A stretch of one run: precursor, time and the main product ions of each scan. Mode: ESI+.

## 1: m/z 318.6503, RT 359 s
**Large, over 40%** 264.021 282.032
**Medium, 10 to 40%** 95.091 133.107 145.106 147.122 159.123 174.026 192.036 199.152 202.023 210.047 220.032 228.060 238.041 246.010 254.038 256.054 283.035 300.043
**Small, up to 10%** 107.093 119.089 131.090 157.107 161.137 171.122 222.010 227.185

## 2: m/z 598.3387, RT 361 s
**Large, over 40%** 162.060 190.055 208.065 355.266
**Medium, 10 to 40%** 163.063 209.068 356.270
**Small, up to 10%** 144.051 146.064 174.061 191.056 192.070 199.152 227.154 245.159 259.172 319.246 337.255 357.273 462.269 549.315

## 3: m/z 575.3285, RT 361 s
**Large, over 40%** 271.185 299.179
**Medium, 10 to 40%** 172.120 272.187 300.182 319.188 347.181 412.265
**Small, up to 10%** 116.076 124.118 158.101 206.106 207.107 229.159 273.190 320.189 413.267 507.299

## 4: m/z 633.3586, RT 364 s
**Large, over 40%** 633.358
**Medium, 10 to 40%** 85.034 130.092 374.226 563.376
**Small, up to 10%** 93.077 95.092 107.092 117.074 121.107 131.091 133.107 135.122 144.105 164.043 171.122 227.156 261.143 274.114 335.223 375.234 402.218 403.224 411.257 456.312 504.324 515.306 564.372

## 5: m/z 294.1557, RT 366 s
**Large, over 40%** 106.071
**Medium, 10 to 40%** 95.091 260.168
**Small, up to 10%** 67.061 81.077 83.093 91.060 93.075 105.076 107.073 107.092 108.093 109.107 119.090 121.106 131.084 134.071 135.121 137.137 147.119 149.100 149.136 157.108 159.122 211.069 221.157 224.132 261.169

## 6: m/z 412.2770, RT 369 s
**Large, over 40%** 357.282
**Medium, 10 to 40%** 135.122 147.122 149.138 161.138 215.184 247.172 261.190 358.285 395.228
**Small, up to 10%** 95.092 107.092 109.107 119.091 121.107 133.106 159.121 163.152 175.153 181.127 189.168 195.143 201.169 221.156 235.170 243.214 275.205 321.261

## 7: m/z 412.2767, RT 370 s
**Large, over 40%** 357.282
**Medium, 10 to 40%** 135.122 147.121 149.138 161.138 175.152 215.185 247.175 358.286
**Small, up to 10%** 81.077 95.091 107.090 109.107 119.091 121.106 130.092 133.106 163.153 195.142 201.168 211.152 221.158 243.215 261.189 275.205 339.270 355.266 395.230

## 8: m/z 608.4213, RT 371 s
**Large, over 40%** 357.282
**Medium, 10 to 40%** 358.286 431.249 447.243 449.259 450.263 467.271
**Small, up to 10%** 149.138 195.143 215.184 221.159 243.214 247.173 261.191 275.206 321.261 339.271 359.287 402.261 403.270 411.269 412.276 413.239 429.233 432.254 448.248 465.253 468.274

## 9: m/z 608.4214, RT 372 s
**Large, over 40%** 357.282 449.260
**Medium, 10 to 40%** 358.285 431.250 447.242 450.263 467.271
**Small, up to 10%** 121.107 147.121 161.137 175.152 195.142 201.169 215.184 221.158 243.217 261.190 275.204 339.272 359.291 411.270 412.277 413.238 429.233 432.252 448.248 451.264 468.275

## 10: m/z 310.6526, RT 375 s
**Large, over 40%** 248.028 266.037
**Medium, 10 to 40%** 105.076 107.092 119.091 145.106 159.122 161.139 184.011 186.027 202.022 204.036 220.033 222.048 230.016 238.043 240.059
**Small, up to 10%** 81.076 93.075 121.105 123.049 135.121 143.090 147.121 173.138 213.169 267.040 284.046

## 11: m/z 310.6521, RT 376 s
**Large, over 40%** 248.027 266.038
**Medium, 10 to 40%** 119.090 123.050 147.122 184.011 186.027 202.022 204.037 220.033 222.049 230.017 238.043 239.184 240.060 267.042 284.047
**Small, up to 10%** 105.076 121.107 131.090 133.105 145.107 159.121 161.137 213.168 227.184 249.032 254.207

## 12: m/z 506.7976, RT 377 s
**Large, over 40%** 248.027 266.037 355.267 357.281
**Medium, 10 to 40%** 107.092 121.108 147.123 230.018 267.036 311.152 356.270 358.287 411.224 413.239 429.234 431.248 447.242 449.260 465.256
**Small, up to 10%** 109.107 123.121 146.066 159.121 165.096 187.148 195.141 205.126 448.251

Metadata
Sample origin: Mus musculus
Acquired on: impact
Preparation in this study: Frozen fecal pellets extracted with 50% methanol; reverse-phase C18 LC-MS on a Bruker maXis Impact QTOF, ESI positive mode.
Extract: 50% methanol
Material: feces
Method: LC-MS C18 positive ESI, maXis Impact
Infection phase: post
Time: day 17 post-infection
Health: Chagas disease (infected)
Latitude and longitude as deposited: 32.84 N, 117.26 W
Treatment: Trypanosoma cruzi infection (CL+Luc)
Keywords: Chagas, fecal, Trypanosoma cruzi
Repository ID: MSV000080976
